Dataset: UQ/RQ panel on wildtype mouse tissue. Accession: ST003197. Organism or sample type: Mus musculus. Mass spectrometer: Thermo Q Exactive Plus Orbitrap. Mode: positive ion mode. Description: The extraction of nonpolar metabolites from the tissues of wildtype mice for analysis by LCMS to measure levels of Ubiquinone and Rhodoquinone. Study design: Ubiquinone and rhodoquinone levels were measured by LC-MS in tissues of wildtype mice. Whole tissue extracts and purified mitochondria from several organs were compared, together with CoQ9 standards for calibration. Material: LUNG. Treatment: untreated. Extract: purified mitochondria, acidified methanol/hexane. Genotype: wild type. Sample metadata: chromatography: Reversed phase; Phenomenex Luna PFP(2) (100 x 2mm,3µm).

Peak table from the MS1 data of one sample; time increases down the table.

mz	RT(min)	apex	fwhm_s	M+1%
669.655	9.72	1.4e4	1	-
765.654	9.72	1.4e4	1	-
608.781	9.72	1.4e4	2	-
947.567	9.72	4.4e4	4	-
613.719	9.72	3.7e4	2	62
611.714	9.72	3.0e4	2	-
773.448	9.72	2.7e4	2	-
625.740	9.72	2.7e4	1	-
620.759	9.72	2.3e4	2	-
657.991	9.72	2.2e4	2	32
952.781	9.72	2.2e4	2	56
657.697	9.72	2.2e4	2	-
666.666	9.72	2.1e4	2	-
699.757	9.72	2.1e4	2	-
747.699	9.72	1.7e4	2	-
901.553	9.72	1.7e4	1	-
756.582	9.72	1.6e4	1	-
934.567	9.72	1.5e4	1	-
690.736	9.73	3.2e4	1	-
679.701	9.73	3.1e4	1	-
624.740	9.73	3.0e4	2	-
818.600	9.73	2.7e4	2	-
660.705	9.73	2.1e4	2	-
662.719	9.73	2.0e4	2	-
607.778	9.73	1.8e4	2	-
862.511	9.73	1.7e4	2	-
725.671	9.73	1.7e4	2	-
965.573	9.73	1.6e4	3	-
900.566	9.73	1.6e4	1	-
608.771	9.73	1.6e4	1	-
760.456	9.73	1.6e4	4	-
619.765	9.73	1.5e4	2	-
639.639	9.73	1.4e4	1	-
922.546	9.73	1.4e4	2	-
821.607	9.73	1.4e4	2	-
796.565	9.73	3.2e4	1	-
946.564	9.73	2.7e4	5	-
630.788	9.73	2.6e4	1	-
681.691	9.73	2.3e4	2	-
815.688	9.73	1.7e4	1	-
605.781	9.73	1.6e4	2	-
912.584	9.73	1.6e4	1	-
848.628	9.73	1.5e4	6	-
728.684	9.73	1.5e4	3	-
948.565	9.73	4.1e4	4	73
814.665	9.73	2.2e4	1	-
636.765	9.73	1.9e4	1	-
795.586	9.73	1.9e4	3	-
606.779	9.73	1.8e4	1	-
663.710	9.73	1.6e4	1	-
745.569	9.73	1.5e4	3	-
688.738	9.73	2.1e4	2	-
732.421	9.73	2.0e4	4	50
952.568	9.73	1.7e4	1	-
759.448	9.73	1.6e4	4	-
617.789	9.73	1.5e4	2	-
949.556	9.74	2.8e4	2	-
963.558	9.74	1.9e4	5	95
846.616	9.74	1.7e4	1	-
832.613	9.74	1.8e4	2	-
606.791	9.74	1.4e4	2	-
604.776	9.74	1.5e4	2	-
861.486	9.75	1.4e4	2	-
769.549	9.75	3.0e4	3	-
804.583	9.75	1.8e4	3	-
848.462	9.75	1.6e4	1	-
870.706	9.76	5.0e4	7	-
954.791	9.76	4.5e4	6	56
944.475	9.76	3.2e4	5	82
730.568	9.76	5.4e4	9	-
926.763	9.76	5.3e4	7	64
703.544	9.76	4.9e4	7	57
794.567	9.76	4.0e4	6	50
886.767	9.76	2.8e4	4	-
874.717	9.76	2.0e4	3	60
941.787	9.76	1.6e4	5	-
894.470	9.76	1.5e4	4	-
953.780	9.76	1.5e4	3	-
810.597	9.76	5.2e4	7	-
763.607	9.76	4.0e4	10	-
726.533	9.76	2.5e4	5	33
739.513	9.76	2.4e4	5	-
797.586	9.76	2.3e4	5	-
785.591	9.76	1.9e4	3	-
872.702	9.76	1.6e4	3	-
914.760	9.76	1.6e4	4	-
851.473	9.76	1.5e4	3	67
807.578	9.76	2.9e4	8	-
847.470	9.76	2.3e4	3	-
928.583	9.76	1.7e4	5	-
719.545	9.76	1.5e4	7	-
761.587	9.77	6.1e4	11	-
952.775	9.77	2.4e4	3	-
756.564	9.77	2.3e4	1	-
796.582	9.77	4.7e4	9	-
746.567	9.77	4.1e4	7	-
835.619	9.77	3.8e4	7	-
808.584	9.77	3.5e4	9	-
783.572	9.77	3.3e4	5	-
813.689	9.77	2.6e4	14	-
756.571	9.77	2.4e4	7	-
749.526	9.77	2.3e4	6	-
731.577	9.77	2.3e4	4	-
903.759	9.77	1.7e4	2	-
893.472	9.77	1.5e4	2	-
887.762	9.77	1.5e4	3	-
744.556	9.77	6.0e4	5	38
771.578	9.77	3.1e4	5	48
846.627	9.77	3.1e4	9	52
769.560	9.77	2.9e4	5	-
925.514	9.77	1.4e4	2	-
701.524	9.77	1.4e4	5	-
940.769	9.77	1.4e4	3	-
888.581	9.77	2.5e4	2	-
675.498	9.77	2.1e4	7	-
797.593	9.78	2.4e4	3	-
943.490	9.78	2.4e4	6	-
892.658	9.78	2.0e4	4	-
848.470	9.78	1.7e4	6	57
706.539	9.78	3.1e4	10	-
841.577	9.78	1.7e4	12	-
774.558	9.78	1.4e4	3	-
692.526	9.78	2.6e4	2	-
906.620	9.78	1.6e4	2	-
820.599	9.78	1.5e4	5	-
809.587	9.78	1.5e4	4	-
606.554	9.78	4.4e4	15	-
890.647	9.79	3.2e4	2	-
651.534	9.79	2.5e4	6	-
704.546	9.79	2.4e4	6	-
839.558	9.79	1.8e4	2	-
889.585	9.79	1.7e4	13	-
816.685	9.79	2.5e4	5	-
731.582	9.79	1.6e4	3	-
814.530	9.80	2.3e4	4	-
891.652	9.80	2.0e4	3	-
888.572	9.80	2.8e4	38	-
909.539	9.80	2.1e4	5	-
890.632	9.80	2.8e4	7	-
692.522	9.81	2.5e4	15	-
616.189	9.81	1.6e4	3	41
839.563	9.81	1.4e4	2	-
942.487	9.81	1.9e4	11	-
814.539	9.82	1.9e4	3	-
839.555	9.82	1.5e4	2	-
847.628	9.82	1.4e4	1	-
844.694	9.82	4.2e4	4	-
892.651	9.82	1.6e4	7	48
906.617	9.83	1.5e4	2	65
870.685	9.83	2.6e4	1	-
944.555	9.83	1.5e4	2	-
941.487	9.84	3.0e4	10	-
810.578	9.84	2.3e4	2	-
844.473	9.84	1.6e4	2	-
813.553	9.85	2.3e4	2	-
905.604	9.85	2.2e4	6	-
891.639	9.86	1.4e4	3	-
814.538	9.89	1.8e4	12	-
789.638	9.89	3.3e4	1	-
771.579	9.89	1.6e4	3	-
845.694	9.91	1.8e4	1	-
814.547	9.94	1.5e4	1	-
789.637	9.94	3.3e4	3	-
781.574	9.97	1.5e4	7	-
892.654	9.98	1.4e4	10	-
680.489	9.99	1.4e4	2	-
789.615	9.99	2.3e4	1	-
748.522	9.99	1.4e4	5	-
808.594	10.00	1.8e4	1	-
810.592	10.00	2.9e4	5	-
858.518	10.00	1.6e4	1	-
845.692	10.00	1.5e4	2	-
754.551	10.01	2.4e4	3	45
756.561	10.01	2.0e4	11	-
858.511	10.01	1.6e4	3	-
811.596	10.01	1.5e4	1	-
813.543	10.02	2.8e4	23	-
781.562	10.02	1.6e4	5	-
909.544	10.02	5.6e4	6	55
931.524	10.02	1.9e4	4	74
834.515	10.02	1.5e4	2	-
697.478	10.02	1.5e4	5	44
786.494	10.02	2.5e4	4	39
808.604	10.02	1.7e4	1	-
787.478	10.03	1.5e4	1	-
786.603	10.03	3.1e4	1	-
834.238	10.04	1.5e4	6	-
808.589	10.05	1.9e4	3	-
906.609	10.07	2.2e4	30	-
767.546	10.07	1.5e4	15	-
814.550	10.07	1.4e4	1	-
844.695	10.08	2.9e4	5	-
844.672	10.09	2.7e4	1	-
813.681	10.09	2.2e4	8	-
844.695	10.11	3.3e4	2	-
623.505	10.11	1.4e4	27	-
872.629	10.12	1.4e4	4	-
620.443	10.12	1.5e4	4	-
814.536	10.13	1.5e4	2	-
844.672	10.15	3.0e4	4	-
780.576	10.15	3.1e4	56	44
813.551	10.16	1.9e4	3	-
769.558	10.16	1.4e4	27	-
810.584	10.16	2.4e4	6	-
797.589	10.17	1.5e4	6	-
767.546	10.17	1.6e4	6	-
838.544	10.18	1.9e4	48	-
813.541	10.19	2.1e4	5	-
872.625	10.19	1.6e4	4	-
892.654	10.19	1.5e4	27	45
844.696	10.20	3.2e4	3	-
813.687	10.20	2.0e4	13	-
890.641	10.21	1.7e4	18	-
810.584	10.23	2.7e4	9	-
889.575	10.23	1.4e4	14	-
813.554	10.23	1.8e4	2	74
844.694	10.24	3.1e4	2	-
756.566	10.25	1.4e4	20	-
813.554	10.26	1.7e4	1	-
813.553	10.31	1.8e4	2	75
844.695	10.33	3.2e4	6	-
909.537	10.34	1.6e4	15	-
835.613	10.35	1.9e4	20	-
754.571	10.36	2.6e4	49	-
709.510	10.38	1.6e4	24	-
810.587	10.38	2.7e4	24	-
793.560	10.40	1.5e4	2	-
813.543	10.43	2.0e4	8	-
844.671	10.44	3.2e4	3	-
797.587	10.44	1.7e4	34	-
872.626	10.44	1.4e4	3	-
835.612	10.46	1.7e4	9	-
678.478	10.46	1.6e4	19	-
813.687	10.47	2.0e4	31	-
709.506	10.51	1.4e4	1	-
845.697	10.52	2.0e4	47	-
709.511	10.52	1.5e4	3	-
835.612	10.53	2.0e4	48	-
844.694	10.55	3.1e4	7	-
747.579	10.57	1.7e4	7	-
844.695	10.59	2.9e4	2	-
747.584	10.59	1.5e4	1	-
687.200	10.61	1.5e4	52	-
709.513	10.61	1.6e4	5	-
604.536	10.62	1.6e4	18	-
909.537	10.62	1.6e4	14	-
725.530	10.63	1.7e4	13	-
813.544	10.65	1.8e4	4	-
722.501	10.66	1.7e4	22	-
872.629	10.67	1.4e4	1	50
906.607	10.68	1.8e4	23	-
846.614	10.69	2.3e4	63	-
781.577	10.69	1.6e4	29	-
756.565	10.70	1.4e4	15	-
844.694	10.70	2.9e4	9	-
690.508	10.72	2.2e4	43	-
813.539	10.73	1.7e4	6	-
769.556	10.73	1.4e4	22	-
844.671	10.80	2.3e4	1	-
709.511	10.80	1.6e4	31	-
813.542	10.81	1.6e4	2	-
929.775	10.83	1.6e4	10	-
725.530	10.84	1.5e4	10	-
845.696	10.84	1.7e4	4	-
844.693	10.85	3.1e4	3	-
813.543	10.86	1.6e4	5	-
797.589	10.86	1.7e4	10	-
604.538	10.87	1.5e4	6	-
770.570	10.87	1.9e4	29	-
844.693	10.87	2.9e4	3	-
813.688	10.88	2.0e4	10	-
844.670	10.89	2.9e4	1	-
909.541	10.90	1.4e4	16	-
845.673	10.90	1.6e4	2	-
754.572	10.91	1.8e4	10	-
813.695	10.92	1.5e4	1	-
844.669	10.93	2.6e4	1	-
813.542	10.94	1.4e4	12	-
722.499	10.95	1.5e4	2	-
838.547	11.00	1.5e4	4	-
780.580	11.01	2.1e4	8	-
906.606	11.02	1.4e4	12	47
845.696	11.04	1.7e4	6	-
844.672	11.05	2.3e4	1	-
845.674	11.06	1.4e4	1	-
797.587	11.08	1.5e4	21	-
725.528	11.10	1.4e4	9	-
906.600	11.11	1.4e4	3	-
780.579	11.12	2.5e4	20	-
753.562	11.13	1.4e4	2	-
748.562	11.14	1.4e4	7	-
793.567	11.14	1.6e4	10	-
838.544	11.15	1.5e4	8	-
709.516	11.18	1.7e4	1	-
909.539	11.18	1.5e4	8	-
888.571	11.21	2.0e4	36	-
926.758	11.21	1.7e4	22	-
813.541	11.22	1.5e4	14	-
709.511	11.26	1.6e4	8	-
845.695	11.27	1.6e4	10	-
838.543	11.29	1.5e4	11	-
844.671	11.29	2.4e4	1	-
793.567	11.31	1.8e4	16	-
835.603	11.31	1.4e4	1	-
785.589	11.31	1.4e4	25	-
813.687	11.32	1.8e4	20	-
844.694	11.36	2.9e4	25	-
845.696	11.36	1.6e4	5	-
709.511	11.36	1.5e4	4	-
813.540	11.39	1.4e4	7	-
725.529	11.40	1.5e4	5	-
793.572	11.45	1.4e4	1	-
